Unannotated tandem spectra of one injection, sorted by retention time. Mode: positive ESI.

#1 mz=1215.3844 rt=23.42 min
(344.1615, 10)
(595.0504, 7)
(631.3800, 17)
(832.2889, 9)
(867.7835, 16)
(1044.9785, 8)
(1052.6476, 10)
(1063.9832, 16)
(1080.0491, 10)
(1087.3058, 13)
(1102.9014, 12)
(1112.8384, 30)
(1128.2535, 25)
(1131.1641, 34)
(1132.0630, 17)
(1135.5861, 9)
(1153.3893, 8)
(1155.9980, 26)
(1157.8514, 6)
(1166.9711, 13)
(1167.7509, 25)
(1169.7920, 21)
(1174.8177, 21)
(1177.2650, 9)
(1178.8165, 11)
(1180.8124, 9)
(1198.5038, 100)
(1199.1434, 25)

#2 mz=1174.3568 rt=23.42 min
(477.1916, 55)
(531.2108, 27)
(558.5269, 13)
(563.5078, 20)
(655.6127, 25)
(752.4402, 25)
(811.8443, 22)
(845.3883, 42)
(872.9471, 17)
(903.7866, 15)
(953.1326, 19)
(1005.0422, 34)
(1032.9557, 19)
(1039.2900, 14)
(1085.8528, 32)
(1090.3735, 14)
(1097.8809, 13)
(1113.7336, 15)
(1114.9431, 31)
(1115.6522, 26)
(1117.2863, 34)
(1130.8099, 16)
(1132.3623, 13)
(1153.1453, 67)
(1157.2152, 100)
(1158.1353, 61)
(1158.8254, 38)
(1165.8146, 26)

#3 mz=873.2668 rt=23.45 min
(349.2554, 9)
(351.0847, 35)
(393.2698, 11)
(424.8881, 11)
(430.3585, 9)
(488.4776, 12)
(599.7045, 9)
(625.6260, 16)
(627.6447, 29)
(667.6008, 8)
(694.4875, 15)
(708.3726, 27)
(745.6290, 28)
(768.8125, 8)
(786.4484, 17)
(788.3057, 16)
(807.4042, 15)
(810.7304, 23)
(813.6472, 79)
(814.7108, 69)
(826.7839, 30)
(827.5833, 37)
(829.4795, 7)
(838.3660, 67)
(854.8307, 100)
(855.7869, 90)
(856.9878, 18)
(858.7778, 20)

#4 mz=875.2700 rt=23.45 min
(432.3093, 9)
(453.3602, 9)
(503.1592, 11)
(519.7723, 9)
(565.2805, 5)
(599.6399, 15)
(613.7081, 26)
(701.8761, 14)
(704.8374, 11)
(732.2853, 16)
(773.6306, 26)
(778.4532, 30)
(790.5939, 33)
(810.5300, 52)
(813.2770, 21)
(814.5696, 32)
(815.7642, 61)
(816.5775, 25)
(828.3699, 54)
(839.4855, 34)
(840.7134, 25)
(856.8699, 100)
(857.7429, 70)
(870.8019, 18)

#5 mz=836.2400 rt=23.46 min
(149.0449, 58)
(151.0417, 16)
(221.0845, 58)
(222.0850, 27)
(223.0808, 30)
(225.0429, 22)
(227.0391, 12)
(239.0955, 19)
(241.0922, 13)
(281.0514, 39)
(282.0509, 23)
(283.0487, 40)
(285.0099, 22)
(287.0069, 19)
(299.0620, 30)
(300.0627, 18)
(301.0590, 33)
(341.0171, 16)
(342.0199, 13)
(343.0158, 26)
(346.9748, 12)
(355.0705, 54)
(356.0705, 47)
(357.0680, 100)
(358.0678, 32)
(359.0633, 23)
(361.0263, 18)
(417.0355, 23)

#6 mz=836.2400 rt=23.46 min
(221.0974, 4)
(223.1673, 4)
(267.0748, 8)
(268.0972, 7)
(269.0782, 9)
(281.0653, 15)
(282.0340, 12)
(283.1033, 15)
(284.0553, 5)
(285.0861, 6)
(299.0621, 4)
(301.0652, 5)
(343.1483, 6)
(355.0756, 42)
(356.0840, 54)
(357.0807, 100)
(358.0628, 38)
(359.1480, 30)
(429.1223, 6)
(430.0724, 5)
(431.0928, 10)
(432.1316, 7)
(433.1235, 6)
(504.0999, 4)
(505.1541, 11)
(506.1260, 7)
(507.1641, 13)
(819.0975, 11)

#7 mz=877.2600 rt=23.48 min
(203.2136, 20)
(314.1428, 29)
(378.3448, 19)
(476.0295, 30)
(504.1122, 27)
(519.0247, 27)
(577.5656, 81)
(578.4604, 40)
(603.4966, 47)
(618.7480, 32)
(619.5871, 20)
(662.5331, 21)
(671.4865, 18)
(689.4671, 24)
(703.6665, 22)
(728.6180, 34)
(756.4321, 22)
(776.6203, 23)
(800.6381, 19)
(814.7252, 26)
(817.7294, 19)
(833.8209, 26)
(840.1048, 20)
(841.7009, 33)
(847.6193, 23)
(858.7645, 100)
(859.7170, 61)
(860.6439, 58)

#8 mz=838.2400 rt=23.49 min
(149.0451, 61)
(151.0418, 31)
(221.0848, 46)
(222.0853, 26)
(223.0810, 42)
(225.0436, 19)
(227.0394, 18)
(281.0514, 30)
(282.0524, 24)
(283.0490, 55)
(284.0492, 23)
(287.0072, 23)
(299.0623, 20)
(300.0628, 20)
(301.0594, 39)
(302.0602, 20)
(343.0154, 28)
(344.0153, 19)
(355.0708, 28)
(356.0713, 37)
(357.0682, 100)
(358.0683, 70)
(359.0659, 69)
(360.0656, 18)
(361.0275, 23)
(417.0347, 21)
(418.0367, 18)
(419.0326, 22)

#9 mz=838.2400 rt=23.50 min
(268.9966, 11)
(269.9942, 7)
(271.0246, 7)
(281.0547, 10)
(282.0779, 8)
(283.0435, 22)
(284.0201, 14)
(285.0060, 12)
(355.0607, 27)
(356.0880, 37)
(357.0839, 100)
(358.0833, 65)
(359.0705, 76)
(360.0682, 25)
(361.0607, 16)
(431.0631, 10)
(432.0819, 10)
(433.0989, 11)
(505.0751, 7)
(506.1274, 8)
(507.1238, 17)
(508.1436, 11)
(509.1071, 9)
(761.6025, 14)
(778.6597, 9)
(791.5449, 22)
(819.5717, 10)
(820.8551, 16)

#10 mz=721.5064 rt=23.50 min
(224.0434, 45)
(345.3085, 37)
(359.8906, 40)
(371.1612, 100)
(379.2447, 48)
(456.9368, 48)
(462.4969, 43)
(512.5946, 47)
(515.8159, 39)
(523.5421, 40)
(607.0875, 48)
(640.8766, 49)
(647.6958, 47)
(667.4817, 54)

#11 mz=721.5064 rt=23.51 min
(373.2031, 5)
(465.4271, 8)
(595.4772, 6)
(621.6140, 6)
(623.5478, 5)
(635.6840, 8)
(636.3395, 27)
(647.4376, 7)
(658.1873, 8)
(661.4562, 47)
(662.5869, 6)
(663.5090, 12)
(675.7216, 9)
(676.5894, 6)
(677.4440, 6)
(678.9740, 5)
(685.5477, 17)
(686.6008, 12)
(691.4736, 7)
(694.6650, 6)
(701.0404, 7)
(702.4728, 14)
(703.6201, 53)
(704.4726, 24)
(705.4305, 5)
(712.7665, 5)
(719.9997, 5)
(721.4999, 100)

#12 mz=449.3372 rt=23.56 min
(109.1010, 100)
(234.0804, 58)
(236.7721, 53)
(301.3246, 60)
(357.0135, 61)
(428.4522, 60)

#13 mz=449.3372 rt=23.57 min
(113.0249, 6)
(133.0271, 7)
(165.0233, 5)
(305.2589, 6)
(308.2127, 5)
(333.1906, 5)
(335.2251, 5)
(345.2252, 7)
(351.4094, 5)
(361.2713, 11)
(364.1444, 5)
(369.3593, 4)
(387.0098, 8)
(388.2958, 4)
(389.2635, 32)
(390.1591, 6)
(391.2960, 16)
(407.3134, 16)
(408.1854, 6)
(413.4294, 6)
(417.0380, 6)
(421.2575, 11)
(425.7881, 5)
(429.4329, 6)
(431.3416, 100)
(432.2491, 24)
(433.0338, 6)
(440.2701, 9)

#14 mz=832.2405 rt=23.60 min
(147.0656, 9)
(149.0450, 35)
(167.0560, 5)
(207.0327, 6)
(221.0846, 48)
(225.0432, 18)
(239.0953, 16)
(266.9994, 10)
(281.0514, 48)
(285.0099, 22)
(299.0620, 36)
(326.9662, 6)
(341.0179, 26)
(344.9770, 8)
(355.0704, 100)
(359.0291, 21)
(400.9847, 13)
(415.0375, 23)
(418.9960, 4)
(429.0891, 6)

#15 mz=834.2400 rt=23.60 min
(147.0656, 15)
(149.0450, 45)
(221.0844, 57)
(222.0855, 16)
(223.0811, 13)
(225.0430, 20)
(239.0955, 26)
(266.9989, 10)
(281.0516, 55)
(282.0527, 17)
(283.0475, 16)
(285.0092, 23)
(287.0083, 11)
(299.0619, 38)
(300.0640, 13)
(301.0593, 17)
(341.0181, 27)
(342.0184, 9)
(343.0160, 16)
(355.0701, 100)
(356.0708, 49)
(357.0680, 66)
(359.0280, 19)
(361.0271, 14)
(402.9809, 11)
(415.0376, 18)
(416.0371, 11)
(417.0360, 23)

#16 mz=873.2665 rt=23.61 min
(309.3057, 18)
(575.3251, 8)
(737.6859, 12)
(743.7484, 16)
(752.2002, 8)
(755.7667, 14)
(759.6028, 8)
(771.7070, 10)
(784.8793, 13)
(787.5464, 12)
(788.2779, 20)
(798.7289, 12)
(799.5505, 8)
(810.1472, 12)
(810.8875, 13)
(811.6350, 9)
(812.7976, 39)
(813.6205, 19)
(826.5975, 33)
(827.5779, 15)
(829.3472, 10)
(835.5007, 10)
(837.1077, 22)
(837.8683, 10)
(842.6829, 8)
(854.6757, 100)
(855.8209, 78)
(856.6354, 12)

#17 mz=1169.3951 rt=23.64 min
(392.2050, 17)
(619.4763, 16)
(675.4457, 17)
(821.7269, 12)
(833.5363, 11)
(837.7812, 17)
(891.4693, 13)
(981.8868, 12)
(1003.3910, 13)
(1005.7952, 12)
(1022.0947, 20)
(1024.3151, 25)
(1051.8547, 15)
(1067.1752, 17)
(1084.8654, 35)
(1085.7301, 17)
(1086.5615, 13)
(1097.1041, 13)
(1108.2218, 16)
(1109.8824, 57)
(1110.9879, 31)
(1117.8121, 24)
(1123.8871, 18)
(1134.2701, 28)
(1140.4031, 18)
(1146.7507, 12)
(1152.0930, 66)
(1152.9440, 100)

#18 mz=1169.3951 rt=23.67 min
(461.2107, 9)
(828.2288, 14)
(834.9875, 11)
(934.4152, 10)
(979.8960, 8)
(988.0474, 9)
(999.5548, 8)
(1033.1923, 14)
(1034.3539, 15)
(1056.0354, 10)
(1056.8944, 11)
(1081.7415, 10)
(1084.5138, 9)
(1090.8896, 11)
(1102.8821, 9)
(1106.7046, 9)
(1108.0531, 12)
(1108.9489, 20)
(1117.5511, 8)
(1123.1263, 8)
(1124.8911, 8)
(1127.0588, 12)
(1133.1185, 17)
(1134.8727, 9)
(1139.2239, 16)
(1150.8379, 100)
(1151.8348, 46)
(1155.2993, 9)

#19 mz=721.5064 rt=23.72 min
(118.1118, 75)
(158.7988, 62)
(368.8399, 85)
(491.2608, 100)
(525.4237, 69)
(551.4758, 70)
(595.3291, 76)
(608.7355, 71)

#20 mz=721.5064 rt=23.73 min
(283.2636, 3)
(371.1937, 3)
(393.3586, 3)
(464.4590, 3)
(465.4036, 7)
(493.5224, 3)
(573.4240, 4)
(577.5126, 6)
(595.3428, 6)
(623.4368, 5)
(636.2527, 25)
(637.2646, 3)
(639.5687, 4)
(647.4841, 3)
(658.4348, 4)
(660.4515, 5)
(661.4149, 26)
(662.7522, 3)
(663.4955, 6)
(675.4141, 5)
(677.3962, 3)
(685.4531, 13)
(686.5986, 9)
(694.6797, 5)
(702.6652, 12)
(703.6242, 38)
(704.6917, 19)
(721.5040, 100)

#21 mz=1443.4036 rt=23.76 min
(324.8593, 26)
(340.9962, 5)
(342.1248, 31)
(354.9711, 32)
(359.9396, 15)
(372.1781, 10)
(429.1531, 36)
(430.0479, 15)
(431.1507, 12)
(503.2089, 49)
(578.1470, 4)
(726.2048, 9)
(726.8702, 17)
(784.0322, 6)
(1117.3073, 7)
(1131.8175, 20)
(1156.0037, 16)
(1166.7198, 6)
(1308.3058, 8)
(1321.0585, 14)
(1381.7650, 21)
(1392.7869, 18)
(1399.8187, 4)
(1407.7673, 43)
(1408.8138, 100)
(1409.4648, 58)
(1411.5266, 6)
(1433.1859, 23)

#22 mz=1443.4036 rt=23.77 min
(325.0060, 13)
(326.9331, 3)
(339.1777, 6)
(341.0713, 20)
(342.0122, 10)
(355.0827, 17)
(356.1953, 9)
(360.0052, 4)
(369.1624, 6)
(371.1570, 9)
(416.0837, 4)
(429.1640, 37)
(430.1781, 18)
(445.4667, 5)
(504.1078, 5)
(519.2357, 7)
(1096.2185, 3)
(1186.0393, 7)
(1212.9734, 4)
(1346.2935, 6)
(1354.9949, 10)
(1357.4563, 12)
(1392.0732, 15)
(1407.4651, 21)
(1408.1934, 100)

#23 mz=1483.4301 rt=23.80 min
(319.1338, 33)
(507.2565, 13)
(693.6943, 10)
(712.2008, 15)
(902.4543, 15)
(1162.8938, 49)
(1176.6023, 49)
(1213.3040, 38)
(1242.8647, 55)
(1382.6776, 13)
(1384.5082, 44)
(1393.1228, 39)
(1394.4977, 26)
(1420.9320, 94)
(1424.0800, 32)
(1425.3652, 19)
(1434.0297, 17)
(1448.2910, 22)
(1455.0438, 47)
(1465.2361, 100)
(1466.0753, 40)

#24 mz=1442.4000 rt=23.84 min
(325.0360, 12)
(340.9064, 21)
(354.9459, 12)
(429.0205, 86)
(503.0305, 28)
(577.2039, 17)
(870.4825, 12)
(890.6035, 16)
(956.1367, 11)
(1046.4160, 23)
(1184.7506, 14)
(1241.7498, 17)
(1284.8838, 17)
(1306.7179, 13)
(1326.4050, 22)
(1341.9757, 20)
(1348.3021, 15)
(1353.8625, 14)
(1356.8563, 54)
(1357.7340, 24)
(1368.7302, 27)
(1374.5331, 90)
(1390.8986, 45)
(1404.8538, 15)
(1406.4100, 93)
(1407.2949, 100)
(1424.3834, 54)
(1425.1128, 12)

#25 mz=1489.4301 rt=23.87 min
(845.6147, 41)
(1007.8409, 50)
(1056.7784, 18)
(1095.1450, 19)
(1140.4598, 25)
(1143.6132, 46)
(1152.8464, 20)
(1155.8289, 29)
(1169.5612, 70)
(1190.8009, 12)
(1236.8654, 59)
(1322.7941, 68)
(1356.5785, 22)
(1357.5421, 35)
(1399.0314, 81)
(1400.6847, 10)
(1404.7649, 12)
(1422.4471, 11)
(1427.8866, 7)
(1429.6929, 16)
(1438.1835, 28)
(1450.1914, 40)
(1451.3069, 48)
(1457.1509, 53)
(1470.8085, 100)
(1472.2781, 44)
(1475.1224, 69)

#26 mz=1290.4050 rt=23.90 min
(611.3918, 35)
(639.1940, 35)
(643.3596, 31)
(792.4686, 24)
(825.8641, 22)
(928.6996, 31)
(970.2251, 22)
(987.7563, 33)
(993.7997, 36)
(1008.5551, 24)
(1030.9788, 23)
(1054.0428, 65)
(1143.7999, 39)
(1161.2666, 50)
(1205.9169, 76)
(1206.6316, 100)
(1208.6453, 23)
(1209.2648, 34)
(1230.8793, 46)
(1231.7289, 36)
(1233.8224, 33)
(1246.4503, 50)
(1247.0852, 28)
(1248.3361, 37)
(1255.2548, 44)
(1272.9098, 54)
(1274.0353, 38)
(1275.2397, 31)

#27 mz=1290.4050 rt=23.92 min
(678.9201, 65)
(698.5236, 54)
(954.8518, 55)
(956.7726, 37)
(968.5427, 23)
(984.2727, 34)
(1026.9436, 42)
(1073.9607, 26)
(1074.6289, 29)
(1084.0105, 36)
(1120.2236, 23)
(1145.5237, 27)
(1166.3784, 29)
(1170.5085, 26)
(1173.4004, 43)
(1184.6404, 37)
(1199.9369, 37)
(1205.7819, 74)
(1223.9456, 27)
(1228.8893, 42)
(1229.7773, 27)
(1231.5870, 43)
(1239.5789, 48)
(1244.1252, 56)
(1258.6204, 28)
(1272.3309, 100)
(1273.2280, 100)
(1290.4233, 41)

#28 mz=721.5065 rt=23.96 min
(343.1733, 4)
(369.1299, 5)
(373.1710, 5)
(464.4368, 4)
(465.4958, 6)
(533.6025, 5)
(585.2528, 4)
(591.5167, 4)
(595.4259, 8)
(617.4613, 5)
(631.6630, 4)
(633.5716, 4)
(636.2592, 21)
(637.1547, 8)
(658.3735, 7)
(661.3702, 30)
(662.7727, 9)
(663.5122, 4)
(675.4831, 6)
(685.4243, 10)
(686.5428, 5)
(691.6321, 4)
(694.6340, 8)
(702.6799, 9)
(703.6445, 31)
(704.6638, 20)
(712.0394, 5)
(721.5023, 100)

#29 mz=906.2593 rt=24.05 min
(147.0657, 13)
(149.0450, 52)
(167.0553, 7)
(207.0328, 11)
(209.0121, 3)
(221.0845, 71)
(225.0432, 40)
(239.0953, 27)
(266.9990, 14)
(281.0514, 52)
(285.0100, 29)
(295.1033, 5)
(299.0621, 41)
(324.9873, 4)
(326.9665, 6)
(341.0179, 84)
(344.9771, 9)
(355.0705, 100)
(359.0290, 68)
(400.9851, 20)
(415.0372, 21)
(418.9951, 5)
(429.0891, 32)
(475.0027, 7)
(489.0556, 4)

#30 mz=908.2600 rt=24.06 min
(147.0660, 19)
(149.0450, 79)
(221.0846, 92)
(222.0849, 26)
(223.0808, 21)
(225.0431, 55)
(239.0953, 35)
(266.9988, 16)
(281.0517, 58)
(282.0518, 21)
(283.0492, 17)
(285.0098, 37)
(299.0621, 44)
(341.0179, 77)
(342.0182, 38)
(343.0161, 35)
(355.0703, 100)
(356.0710, 50)
(357.0672, 57)
(359.0285, 65)
(360.0291, 26)
(361.0263, 28)
(400.9839, 19)
(415.0370, 17)
(417.0377, 16)
(429.0885, 26)
(430.0923, 16)
(431.0870, 26)

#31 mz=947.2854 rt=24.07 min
(261.1558, 31)
(285.1793, 30)
(363.8904, 15)
(407.2817, 11)
(536.1094, 12)
(736.5259, 48)
(786.8628, 21)
(822.4805, 11)
(847.5563, 6)
(856.6462, 21)
(862.5588, 72)
(872.7988, 21)
(886.7685, 7)
(887.8688, 18)
(892.7992, 41)
(902.4089, 12)
(909.8383, 45)
(927.9658, 6)
(929.4966, 100)
(930.6853, 40)

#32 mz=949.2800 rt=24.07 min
(219.0489, 21)
(325.1809, 36)
(371.2650, 35)
(483.3232, 11)
(560.4502, 18)
(645.7786, 7)
(739.8132, 18)
(777.8740, 26)
(799.3886, 16)
(817.6267, 23)
(860.7943, 41)
(861.7103, 15)
(864.2042, 11)
(870.6586, 28)
(909.0604, 90)
(916.5728, 15)
(919.4271, 10)
(921.6685, 14)
(931.2758, 100)
(932.0651, 54)

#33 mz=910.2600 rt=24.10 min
(147.0655, 23)
(149.0450, 100)
(151.0413, 24)
(221.0848, 100)
(222.0855, 37)
(223.0806, 46)
(225.0436, 57)
(227.0400, 31)
(239.0952, 32)
(281.0515, 48)
(282.0528, 32)
(283.0485, 40)
(285.0092, 34)
(287.0076, 28)
(299.0624, 43)
(300.0630, 27)
(301.0593, 33)
(341.0179, 53)
(342.0182, 44)
(343.0157, 82)
(355.0703, 71)
(356.0707, 57)
(357.0682, 90)
(358.0695, 38)
(359.0323, 46)
(360.0288, 41)
(361.0266, 67)
(431.0859, 34)

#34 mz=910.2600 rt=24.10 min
(223.1044, 3)
(251.0714, 5)
(267.0108, 4)
(269.0958, 5)
(281.1380, 7)
(282.2190, 6)
(283.2627, 12)
(285.1032, 5)
(326.1439, 4)
(341.0409, 13)
(342.0135, 11)
(343.0193, 23)
(344.0674, 10)
(345.0827, 7)
(355.1824, 33)
(356.0765, 21)
(357.0827, 42)
(358.1606, 21)
(359.0703, 15)
(429.1157, 42)
(430.0957, 47)
(431.0916, 100)
(432.0562, 37)
(433.1494, 36)
(505.1984, 7)
(506.1329, 4)
(892.7595, 4)
(893.3771, 5)

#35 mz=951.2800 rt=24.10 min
(234.2717, 24)
(391.8273, 12)
(452.2510, 13)
(516.4145, 20)
(537.5377, 9)
(548.4115, 19)
(681.4988, 7)
(694.6196, 11)
(791.6700, 8)
(805.2780, 6)
(821.4505, 9)
(827.6165, 10)
(836.7219, 20)
(849.3430, 9)
(857.7559, 23)
(861.2372, 11)
(862.6917, 10)
(863.8265, 13)
(866.8501, 28)
(891.5168, 10)
(893.2614, 14)
(904.5228, 7)
(906.7582, 13)
(913.2606, 12)
(914.7422, 16)
(915.8745, 25)
(924.6110, 20)
(933.3910, 100)

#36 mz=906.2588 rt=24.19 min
(147.0657, 11)
(149.0450, 46)
(167.0555, 6)
(207.0326, 12)
(221.0846, 68)
(225.0432, 38)
(239.0953, 23)
(266.9994, 13)
(281.0514, 52)
(285.0099, 26)
(295.1036, 4)
(299.0620, 39)
(324.9875, 3)
(326.9660, 6)
(341.0179, 79)
(344.9774, 6)
(355.0704, 100)
(359.0289, 61)
(400.9851, 17)
(415.0375, 18)
(418.9955, 7)
(429.0886, 31)
(475.0040, 7)

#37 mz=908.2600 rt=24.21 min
(149.0449, 77)
(207.0326, 15)
(221.0844, 95)
(222.0857, 19)
(223.0792, 18)
(225.0430, 52)
(239.0954, 36)
(266.9975, 16)
(281.0512, 52)
(282.0508, 18)
(283.0483, 17)
(285.0105, 38)
(299.0609, 49)
(341.0180, 95)
(342.0175, 43)
(343.0157, 42)
(355.0699, 100)
(356.0714, 50)
(357.0677, 46)
(359.0292, 55)
(360.0293, 24)
(361.0263, 33)
(400.9787, 19)
(402.9834, 19)
(415.0340, 14)
(417.0363, 17)
(429.0866, 27)
(431.0856, 24)

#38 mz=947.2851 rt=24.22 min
(193.0011, 15)
(524.3229, 10)
(593.2909, 10)
(620.5843, 8)
(635.4258, 9)
(673.5267, 9)
(694.9421, 8)
(709.3531, 9)
(757.8436, 9)
(803.7683, 10)
(810.9718, 8)
(816.7451, 13)
(829.2501, 9)
(856.8981, 12)
(859.4958, 7)
(861.4536, 25)
(862.3924, 44)
(865.0729, 15)
(884.7291, 24)
(886.7951, 12)
(887.6861, 9)
(888.4086, 20)
(894.4911, 9)
(911.6855, 42)
(912.5790, 25)
(928.6472, 100)
(929.6765, 86)
(930.5540, 27)

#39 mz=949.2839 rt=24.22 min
(397.0925, 18)
(440.9500, 11)
(539.4772, 14)
(559.2479, 11)
(679.3542, 25)
(692.4486, 16)
(771.5674, 17)
(788.6063, 13)
(808.8746, 16)
(835.0543, 12)
(835.6775, 17)
(856.1584, 10)
(860.6904, 13)
(861.6204, 17)
(864.6281, 23)
(886.5774, 10)
(888.4196, 14)
(889.4335, 22)
(891.2466, 24)
(895.6761, 10)
(904.0178, 23)
(907.3676, 16)
(913.8920, 19)
(914.5737, 10)
(930.7124, 100)
(931.7980, 88)
(932.5662, 29)
(933.1786, 29)

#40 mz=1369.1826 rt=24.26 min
(1161.1321, 5)
(1175.0356, 6)
(1248.4800, 10)
(1249.2108, 29)
(1337.0194, 100)
(1337.6570, 3)
(1353.1226, 3)

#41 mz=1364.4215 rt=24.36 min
(483.2939, 13)
(597.1229, 31)
(758.3907, 12)
(800.5774, 19)
(827.4297, 25)
(909.6086, 31)
(1020.6248, 23)
(1032.0240, 17)
(1043.6375, 12)
(1085.0111, 12)
(1094.1411, 13)
(1119.3346, 13)
(1207.0015, 19)
(1220.9968, 14)
(1229.7194, 12)
(1240.2305, 18)
(1264.9602, 39)
(1280.3447, 52)
(1289.8414, 13)
(1301.3997, 13)
(1302.5895, 72)
(1305.4575, 60)
(1306.0902, 20)
(1328.9437, 17)
(1346.9642, 53)
(1347.7810, 100)
(1348.7417, 29)
(1355.6849, 15)

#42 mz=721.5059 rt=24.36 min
(94.0722, 50)
(94.9383, 43)
(123.0932, 57)
(135.0107, 50)
(149.1296, 46)
(171.0893, 47)
(175.8432, 56)
(365.1618, 60)
(371.1614, 56)
(376.3953, 54)
(431.0123, 46)
(538.3074, 47)
(605.3763, 61)
(606.0675, 60)
(620.3010, 53)
(667.4867, 100)

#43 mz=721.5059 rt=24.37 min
(311.3722, 8)
(371.3050, 10)
(454.4026, 12)
(465.4753, 14)
(549.4069, 10)
(551.5169, 9)
(580.1807, 13)
(591.4068, 16)
(594.3920, 25)
(595.3672, 37)
(596.2406, 9)
(601.6776, 9)
(607.6571, 9)
(636.4284, 87)
(645.5532, 8)
(647.4998, 8)
(658.4928, 13)
(660.4598, 17)
(661.5029, 71)
(662.5820, 14)
(663.5164, 19)
(685.5980, 46)
(686.6030, 25)
(694.7115, 21)
(702.6077, 50)
(703.6677, 100)
(704.5757, 62)
(712.4128, 19)

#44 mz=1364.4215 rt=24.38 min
(675.3079, 37)
(755.6381, 27)
(914.1726, 29)
(943.8967, 19)
(1000.1365, 63)
(1015.0459, 29)
(1032.0469, 24)
(1086.4066, 35)
(1114.3099, 20)
(1125.4712, 31)
(1126.7002, 36)
(1169.5599, 19)
(1173.7426, 30)
(1188.0509, 47)
(1233.9843, 24)
(1248.7317, 20)
(1252.9249, 33)
(1278.5518, 54)
(1279.6108, 88)
(1281.0604, 35)
(1304.0582, 100)
(1304.9846, 36)
(1305.8082, 22)
(1307.0284, 23)
(1315.0599, 21)
(1320.1364, 34)
(1321.9542, 57)
(1346.0013, 57)

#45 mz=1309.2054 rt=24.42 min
(1026.8815, 4)
(1101.0343, 16)
(1115.0380, 7)
(1188.1473, 7)
(1189.0017, 36)
(1276.9714, 100)
(1277.6580, 4)
(1293.1515, 7)

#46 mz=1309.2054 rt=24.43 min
(1098.8969, 4)
(1099.9485, 17)
(1113.9939, 10)
(1187.1799, 10)
(1187.9949, 45)
(1201.9802, 3)
(1275.9829, 100)
(1292.0020, 12)

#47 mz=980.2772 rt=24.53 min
(147.0656, 20)
(149.0450, 93)
(150.0443, 12)
(167.0553, 15)
(207.0325, 19)
(221.0846, 100)
(222.0851, 22)
(225.0431, 67)
(226.0440, 13)
(239.0954, 33)
(266.9984, 14)
(281.0513, 96)
(282.0515, 38)
(285.0102, 31)
(299.0621, 65)
(300.0623, 27)
(341.0179, 81)
(342.0182, 39)
(344.9765, 15)
(355.0705, 79)
(356.0702, 42)
(359.0292, 63)
(360.0290, 29)
(400.9845, 16)
(415.0369, 36)
(416.0374, 24)
(429.0891, 18)
(430.0889, 13)

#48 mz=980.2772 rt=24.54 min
(147.0658, 17)
(149.0450, 74)
(167.0557, 10)
(207.0326, 15)
(209.0123, 4)
(221.0846, 92)
(225.0433, 56)
(239.0954, 30)
(266.9995, 16)
(281.0515, 100)
(285.0101, 32)
(295.1033, 5)
(299.0622, 76)
(324.9863, 5)
(326.9663, 12)
(341.0180, 89)
(344.9770, 17)
(355.0706, 90)
(359.0289, 72)
(400.9850, 18)
(415.0374, 49)
(418.9957, 6)
(429.0891, 26)
(475.0036, 9)

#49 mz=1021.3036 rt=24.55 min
(550.5143, 14)
(560.2869, 27)
(637.8126, 11)
(652.5779, 4)
(691.3524, 13)
(698.1666, 3)
(723.5875, 24)
(740.5881, 27)
(744.1919, 11)
(811.1025, 8)
(843.8911, 15)
(858.4994, 10)
(861.5726, 26)
(867.8326, 33)
(896.1129, 10)
(926.7758, 5)
(938.1113, 37)
(962.8977, 35)
(1004.1829, 100)
(1004.9406, 17)

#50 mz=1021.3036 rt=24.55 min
(302.9974, 13)
(374.0461, 25)
(505.2396, 26)
(541.0221, 19)
(547.4013, 22)
(629.6525, 22)
(630.3763, 7)
(663.7316, 18)
(704.3882, 21)
(801.9926, 6)
(906.7065, 100)
(936.4230, 14)
(942.7569, 18)
(946.7072, 16)
(948.8077, 29)
(957.7231, 12)
(958.4025, 33)
(962.9892, 25)
(967.8137, 10)
(974.6035, 32)
(975.4434, 40)
(983.2623, 21)
(987.2236, 58)
(990.7061, 7)
(1000.2605, 36)
(1001.5408, 18)
(1002.7980, 60)
(1003.9078, 39)

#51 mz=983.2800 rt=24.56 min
(147.0656, 27)
(149.0449, 100)
(167.0554, 18)
(207.0329, 19)
(221.0845, 97)
(222.0852, 39)
(223.0808, 20)
(225.0428, 61)
(239.0951, 29)
(281.0514, 86)
(282.0517, 46)
(283.0484, 35)
(285.0104, 28)
(299.0619, 71)
(300.0624, 36)
(301.0594, 23)
(341.0171, 59)
(342.0178, 45)
(343.0158, 39)
(355.0704, 51)
(356.0703, 44)
(357.0680, 29)
(359.0289, 50)
(360.0290, 32)
(361.0254, 30)
(415.0376, 26)
(416.0395, 21)
(417.0331, 19)

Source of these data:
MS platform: LTQ Velos ETD
Study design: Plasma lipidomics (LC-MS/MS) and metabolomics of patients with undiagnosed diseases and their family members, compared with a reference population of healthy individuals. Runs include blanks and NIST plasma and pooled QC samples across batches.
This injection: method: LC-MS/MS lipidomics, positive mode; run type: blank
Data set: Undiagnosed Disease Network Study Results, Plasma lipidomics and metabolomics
